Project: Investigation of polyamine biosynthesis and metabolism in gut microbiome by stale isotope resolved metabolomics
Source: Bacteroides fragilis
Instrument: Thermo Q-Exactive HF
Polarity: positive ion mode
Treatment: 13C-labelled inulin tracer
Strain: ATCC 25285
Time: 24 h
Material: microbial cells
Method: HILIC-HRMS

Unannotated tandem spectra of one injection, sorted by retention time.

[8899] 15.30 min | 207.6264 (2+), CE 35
175.1191 (999), 207.6265 (754), 84.0450 (738), 304.8756 (495), 203.9077 (468), 84.0813 (448), 225.0427 (416), 143.5972 (337), 179.0926 (298), 129.1023 (290), 286.1874 (281), 102.0554 (242), 70.0658 (217), 65.4210 (184), 272.3461 (178), 149.0594 (175), 68.0516 (170), 376.5784 (165)

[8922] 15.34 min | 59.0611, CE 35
59.0611 (999)

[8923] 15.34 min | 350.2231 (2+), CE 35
72.0814 (999), 350.2235 (838), 300.6893 (802), 234.1709 (398), 291.6841 (296), 129.1026 (270), 600.3693 (245), 84.0813 (232), 187.1077 (180), 225.1658 (165), 356.2651 (163), 467.3340 (160), 152.0707 (157), 339.2386 (138), 124.0759 (135), 52.2213 (115), 327.2200 (115), 301.1912 (115)

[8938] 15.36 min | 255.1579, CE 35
195.1128 (999), 196.1163 (192), 194.1288 (174), 167.1179 (106), 237.1346 (47), 125.0712 (37)

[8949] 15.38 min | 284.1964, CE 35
239.1390 (999), 235.8894 (378), 70.9501 (374), 220.7946 (346), 144.8999 (340), 193.1333 (340), 53.0402 (320), 146.0435 (314)

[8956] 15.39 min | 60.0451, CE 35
59.0611 (999), 60.0451 (65), 60.0564 (56), 60.0645 (45), 60.0815 (18), 60.0582 (13), 59.0293 (5)

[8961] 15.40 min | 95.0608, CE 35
95.0609 (999), 68.0501 (132), 58.8917 (22), 67.8822 (21), 62.8927 (17)

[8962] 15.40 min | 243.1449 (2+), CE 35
209.0921 (999), 243.1455 (658), 226.1185 (499), 167.0815 (255), 139.0866 (242), 224.8968 (127), 129.1023 (114), 70.0658 (92), 304.8761 (85), 204.1546 (77), 183.1130 (70), 84.0814 (51), 208.1081 (46), 175.1197 (43), 65.3421 (43), 60.0564 (41), 238.8224 (39), 198.1131 (38)

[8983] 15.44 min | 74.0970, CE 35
74.0971 (999), 56.0503 (35), 65.3316 (21), 57.0208 (20), 65.2038 (20), 70.7162 (19), 65.5522 (17), 59.1628 (17), 65.3112 (16)

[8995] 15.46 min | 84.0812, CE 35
84.0814 (999), 56.0503 (154)

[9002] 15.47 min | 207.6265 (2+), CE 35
175.1190 (999), 84.0449 (978), 207.6264 (637), 84.0813 (619), 129.1021 (464), 286.1877 (404), 70.0658 (322), 102.0553 (298), 143.5974 (258), 225.0426 (258), 199.1135 (183), 195.1128 (179), 112.0873 (165), 149.0599 (151), 313.1981 (149), 158.0924 (134), 303.2141 (131), 304.8781 (128)

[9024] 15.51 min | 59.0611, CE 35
59.0611 (999)

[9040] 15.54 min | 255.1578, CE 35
195.1128 (999), 196.1164 (219), 194.1288 (195), 167.1179 (98), 237.1345 (53), 125.0711 (38)

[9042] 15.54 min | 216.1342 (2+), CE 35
199.1077 (999), 216.1343 (568), 84.0813 (139), 169.0971 (102), 171.1126 (100), 143.0450 (89), 304.8757 (74), 115.0505 (74), 181.0969 (72), 129.1023 (55), 200.1110 (54), 204.3025 (53), 198.1234 (30), 186.1237 (29), 70.0658 (27), 68.0543 (25), 250.9530 (24), 85.0401 (24)

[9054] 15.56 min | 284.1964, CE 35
239.1388 (999), 70.0659 (741), 207.0192 (726), 67.9316 (723), 266.1613 (617), 221.1277 (609), 229.8747 (568), 115.1427 (544), 193.1341 (501), 85.8898 (470), 83.8925 (460), 97.8976 (425), 129.0450 (416)

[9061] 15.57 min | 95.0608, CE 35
95.0608 (999), 68.0501 (143), 67.8809 (38), 52.9097 (33), 78.0463 (29)

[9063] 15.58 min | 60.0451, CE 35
59.0611 (999), 60.0451 (70), 60.0564 (53), 60.0645 (36), 60.0816 (13), 60.0582 (12), 59.0869 (8), 59.0346 (5)

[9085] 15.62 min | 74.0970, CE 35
74.0970 (999), 56.0502 (75), 70.7333 (27), 65.3431 (25), 57.0343 (24), 67.9826 (24), 70.7271 (23), 51.1713 (20), 65.8762 (20), 58.8045 (19), 65.3158 (19), 65.7670 (18)

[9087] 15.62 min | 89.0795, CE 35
89.0795 (999), 72.0814 (904), 72.0451 (783), 70.0658 (369)

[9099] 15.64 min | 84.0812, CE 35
84.0813 (999), 56.0502 (143), 55.0550 (14), 67.0548 (14)

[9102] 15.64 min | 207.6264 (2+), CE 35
84.0449 (999), 207.6266 (919), 175.1190 (919), 84.0813 (917), 286.1881 (453), 129.1023 (432), 70.0658 (371), 143.5973 (310), 199.1130 (301), 102.0552 (265), 112.0873 (251), 225.0433 (211), 303.2142 (152), 195.1131 (150), 286.1504 (142), 158.0923 (134), 258.1441 (130), 240.1456 (128)

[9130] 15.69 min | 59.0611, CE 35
59.0611 (999), 59.0356 (5)

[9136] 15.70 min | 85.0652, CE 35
56.0502 (999), 67.0550 (177), 55.0551 (120), 57.0536 (93)

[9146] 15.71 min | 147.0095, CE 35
84.0813 (999), 130.0864 (322)

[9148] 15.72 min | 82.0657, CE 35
82.0657 (999), 55.0550 (880), 67.0424 (208), 54.0347 (163), 50.0184 (112)

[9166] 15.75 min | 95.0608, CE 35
95.0609 (999), 68.0503 (170), 68.0606 (56), 72.0832 (54)

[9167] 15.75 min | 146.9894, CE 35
84.0813 (999), 130.0864 (367)

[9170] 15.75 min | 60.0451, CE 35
59.0611 (999), 60.0451 (80), 60.0564 (42), 60.0645 (31), 60.0582 (15), 60.0815 (15)

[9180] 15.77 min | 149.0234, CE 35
85.0847 (999), 131.0896 (386), 84.0813 (354), 149.0234 (130), 121.0287 (37), 86.0879 (33), 130.0866 (30)

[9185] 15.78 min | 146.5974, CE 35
84.0813 (999), 130.0864 (396)
